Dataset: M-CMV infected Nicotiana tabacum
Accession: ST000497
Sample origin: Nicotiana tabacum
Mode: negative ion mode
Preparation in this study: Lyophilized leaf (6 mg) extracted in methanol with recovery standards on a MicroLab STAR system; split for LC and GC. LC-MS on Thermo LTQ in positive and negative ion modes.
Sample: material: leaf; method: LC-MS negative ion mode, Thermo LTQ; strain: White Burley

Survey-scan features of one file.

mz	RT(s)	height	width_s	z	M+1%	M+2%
329.4	337	5.3e3	10	-	-	-
677.4	338	4.4e4	2	1	29	8
792.8	338	4.4e4	2	-	-	-
299.5	338	1.8e4	2	1	28	-
861.2	338	1.6e4	18	1	44	-
617.6	338	1.0e4	2	1	20	-
363.5	338	6.4e3	3	-	-	-
106.9	338	6.3e3	26	-	-	-
858.8	338	5.6e3	3	-	-	-
727.6	338	1.6e4	2	1	47	28
513.3	339	8.4e4	2	1	32	7
476.5	339	2.5e4	2	1	31	6
359.5	339	9.8e3	48	-	-	-
331.4	339	2.4e5	52	-	-	-
269.3	339	5.5e4	2	1	23	-
349.2	339	4.3e4	2	1	26	-
717.7	339	2.2e4	49	-	-	-
333.5	339	1.9e4	24	-	-	-
645.8	339	1.7e4	18	-	-	-
829.6	339	1.4e4	4	-	-	-
348.5	339	1.1e4	4	-	-	-
660.8	339	9.7e3	19	-	-	-
942.6	339	7.6e3	14	-	-	-
307.5	339	5.9e3	2	-	-	-
349.3	339	1.0e4	3	-	-	-
485.6	339	9.6e3	2	1	28	-
373.6	339	5.4e3	5	-	-	-
219.2	340	8.8e4	3	1	16	-
336.5	340	9.1e4	4	1	25	4
332.4	340	5.6e4	53	-	-	-
379.9	340	1.6e4	3	1	34	-
398.0	340	1.2e4	4	1	41	-
886.3	340	5.3e3	5	-	-	-
412.0	341	4.0e4	3	1	17	4
677.4	341	2.4e4	2	1	39	-
499.5	341	1.5e4	2	1	33	-
937.6	341	2.7e5	7	1	72	-
923.6	341	6.9e4	7	1	62	-
773.3	342	4.0e5	6	1	40	12
594.1	342	3.1e4	2	1	31	-
925.6	342	2.8e4	7	1	34	-
580.3	342	1.6e4	2	1	32	11
922.5	342	7.7e3	4	-	-	-
816.3	342	6.5e3	9	1	70	-
936.9	342	4.9e4	5	-	-	-
417.5	342	7.6e3	9	-	-	-
816.8	342	7.0e3	5	-	-	-
761.8	343	1.2e4	9	-	-	-
655.4	343	6.0e3	4	-	-	-
856.0	343	5.7e3	3	-	-	-
749.4	343	1.3e4	10	-	-	-
295.4	343	6.4e3	6	1	26	-
598.7	343	6.3e3	5	-	-	-
511.6	343	5.9e3	2	-	-	-
663.7	343	5.3e3	4	-	-	-
318.6	344	3.7e6	2	1	17	2
317.7	344	9.0e5	2	-	-	-
637.6	344	2.4e5	2	1	24	5
636.7	344	9.7e4	2	-	-	-
664.5	344	2.5e4	2	1	44	-
710.7	344	2.4e4	3	-	-	-
364.4	344	1.6e4	2	1	40	-
722.6	344	1.3e4	3	-	-	-
703.7	344	1.1e4	3	1	40	-
634.8	344	1.1e4	2	-	-	-
650.8	344	1.1e4	2	-	-	-
836.2	344	8.0e3	2	-	-	-
766.7	344	5.3e3	2	1	45	-
316.8	344	1.3e5	2	-	-	-
954.6	344	6.2e4	3	1	24	-
711.2	344	5.1e4	2	1	42	18
653.4	344	2.8e4	2	1	29	-
956.1	344	2.2e4	3	1	22	5
515.3	344	1.7e4	2	-	-	-
315.8	344	1.5e4	2	-	-	-
764.7	344	1.5e4	3	-	-	-
855.7	344	1.1e4	6	-	-	-
351.3	344	8.6e3	6	-	-	-
670.6	344	8.4e3	5	-	-	-
387.5	344	7.9e3	2	-	-	-
668.6	344	6.8e3	3	-	-	-
697.0	345	1.2e4	3	1	60	-
277.4	345	9.6e3	2	-	-	-
667.5	345	8.9e3	5	-	-	-
394.8	345	7.1e3	2	-	-	-
599.4	345	3.9e4	3	1	44	17
652.8	345	9.1e3	23	-	-	-
862.1	345	6.8e3	3	-	-	-
452.4	345	2.2e4	2	1	26	-
669.6	346	1.6e4	5	-	-	-
580.2	346	1.4e4	2	1	42	-
157.1	346	9.2e3	3	-	-	-
595.2	346	8.6e3	2	1	37	-
283.4	346	2.0e6	2	1	18	2
567.2	346	6.4e4	3	-	-	-
186.1	346	2.4e4	70	-	-	-
184.1	346	1.7e4	82	-	-	-
629.2	346	1.3e4	2	1	49	-
329.2	346	1.3e4	3	-	-	-
352.4	346	1.1e4	2	-	-	-
